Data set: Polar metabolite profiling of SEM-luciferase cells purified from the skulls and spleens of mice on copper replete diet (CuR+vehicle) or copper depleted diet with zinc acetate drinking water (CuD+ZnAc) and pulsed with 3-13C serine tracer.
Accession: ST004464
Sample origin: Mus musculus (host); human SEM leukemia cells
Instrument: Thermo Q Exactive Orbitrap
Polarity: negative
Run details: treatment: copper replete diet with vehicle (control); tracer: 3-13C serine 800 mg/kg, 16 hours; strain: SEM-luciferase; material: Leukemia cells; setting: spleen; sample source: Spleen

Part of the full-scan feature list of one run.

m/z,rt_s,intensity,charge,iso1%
94.981,23,8.5e6,-,-
94.981,38,1.0e7,-,-
325.185,73,2.3e7,1,19
311.169,73,2.0e7,1,18
339.201,73,1.2e7,-,-
106.041,73,5.7e6,1,5
297.154,73,5.6e6,-,-
94.981,75,1.3e7,-,-
106.041,89,5.5e6,-,-
135.945,90,4.0e6,-,-
885.556,102,1.1e7,1,50
283.265,105,2.2e7,1,19
842.562,107,4.0e6,-,-
379.008,108,2.8e8,1,17
424.001,108,6.4e7,1,5
255.233,108,2.8e7,1,19
306.986,108,1.9e7,-,-
347.035,108,5.2e6,-,-
332.007,108,5.0e6,-,-
335.018,108,4.9e6,1,17
334.018,108,4.6e6,-,-
293.176,109,2.5e7,1,19
227.202,109,1.2e7,1,15
309.172,109,9.4e6,-,-
349.009,109,4.3e6,-,-
374.246,111,1.0e7,1,21
94.981,112,1.6e7,-,-
820.576,112,4.0e6,-,-
422.997,115,3.5e8,-,-
424.992,115,2.8e7,-,-
333.014,115,2.7e7,-,-
242.013,115,2.3e7,-,-
350.976,115,1.9e7,-,-
847.007,115,8.9e6,1,36
538.155,115,4.3e6,1,39
364.987,115,4.3e6,1,16
381.013,115,4.2e6,-,-
226.018,116,1.1e8,1,9
153.997,116,6.8e7,1,6
547.964,116,1.2e7,1,24
454.970,116,5.5e6,1,20
157.124,123,9.0e6,1,10
242.177,125,1.6e7,1,13
205.160,125,7.2e6,1,16
143.108,125,6.4e6,1,10
129.092,130,5.2e6,1,7
422.117,132,5.8e6,2,52
115.077,133,8.4e6,1,7
236.003,135,4.9e6,1,10
155.986,136,4.3e7,1,7
161.036,136,1.3e7,1,9
199.976,136,1.1e7,1,9
141.983,136,8.0e6,1,7
192.013,136,6.5e6,1,13
503.983,136,5.8e6,1,22
277.029,136,4.8e6,1,12
126.996,136,4.1e6,1,9
107.036,139,2.2e7,-,-
106.041,139,2.0e7,-,-
132.057,139,1.1e7,-,-
131.036,139,7.5e6,-,-
134.036,139,5.3e6,-,-
109.041,139,4.9e6,-,-
171.068,139,4.7e6,-,-
112.986,139,4.1e6,-,-
646.989,142,1.0e7,1,28
136.994,144,6.2e6,-,-
147.020,148,1.0e7,-,-
170.002,149,2.7e7,1,8
194.011,150,6.3e6,1,6
169.992,152,3.8e7,-,-
190.055,152,4.0e6,1,11
447.976,154,1.3e7,-,-
222.982,155,7.2e7,1,9
154.963,156,1.1e7,-,-
138.986,156,9.2e6,-,-
366.971,157,9.2e6,-,-
106.041,157,4.4e6,-,-
446.972,158,7.4e7,-,-
397.948,158,4.4e6,-,-
121.030,159,8.9e6,1,9
107.991,159,8.4e6,-,-
193.008,161,6.6e7,-,-
150.002,161,1.4e7,1,8
220.019,161,5.4e6,-,-
178.992,162,2.6e8,1,8
148.994,162,8.0e7,1,7
164.989,162,4.5e7,-,-
120.999,162,1.0e7,-,-
136.994,162,8.0e6,-,-
161.990,162,7.4e6,-,-
138.020,162,6.8e6,1,8
114.968,162,6.1e6,-,-
122.007,162,6.1e6,-,-
448.967,162,5.8e6,-,-
126.968,164,2.3e7,-,-
123.009,165,2.1e7,-,-
458.910,169,4.3e7,1,17
365.976,169,3.8e7,1,12
429.937,169,9.9e6,-,-
